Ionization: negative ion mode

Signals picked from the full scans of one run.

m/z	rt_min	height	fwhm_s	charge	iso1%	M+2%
102.945	9.82	2.1e1	7	-	-	-
103.920	9.83	1.5e1	11	-	-	-
118.991	9.83	1.1e1	3	-	-	-
101.937	9.83	9.1e0	6	-	-	-
205.835	9.83	8.1e0	4	-	-	-
694.540	9.83	2.0e0	4	-	-	-
368.966	9.84	2.3e1	5	-	-	-
172.834	9.84	1.2e1	5	-	-	-
833.521	9.84	3.0e0	4	-	-	-
148.893	9.84	2.0e0	4	-	-	-
126.876	9.85	6.1e0	6	-	-	-
293.176	9.85	3.0e0	7	-	-	-
609.651	9.86	2.0e0	3	-	-	-
643.626	9.86	2.0e0	5	-	-	-
195.811	9.87	1.6e1	8	-	-	-
218.872	9.87	9.1e0	6	-	-	-
368.974	9.88	2.0e1	4	-	-	-
162.980	9.88	1.7e1	6	-	-	-
123.901	9.89	7.1e0	4	-	-	-
183.011	9.89	1.0e1	8	-	-	-
134.987	9.89	1.0e1	5	-	-	-
187.841	9.89	8.1e0	5	-	-	-
276.786	9.89	3.0e0	3	-	-	-
162.838	9.90	2.2e1	7	-	-	-
187.981	9.90	4.1e0	8	-	-	-
180.856	9.90	3.4e0	5	-	-	-
260.806	9.90	2.0e0	4	-	-	-
176.850	9.91	1.1e1	4	-	-	-
136.888	9.91	7.4e0	5	-	-	-
155.875	9.91	5.9e0	3	-	-	-
138.897	9.91	2.0e0	4	-	-	-
199.805	9.92	1.1e1	6	-	-	-
205.842	9.92	9.1e0	4	-	-	-
215.866	9.93	1.0e1	7	-	-	-
144.923	9.94	1.1e1	4	-	-	-
169.882	9.94	7.9e0	4	-	-	-
926.419	9.94	2.0e0	4	-	-	-
183.016	9.94	1.5e1	6	-	-	-
157.863	9.94	1.0e1	5	-	-	-
114.930	9.94	8.6e0	3	-	-	-
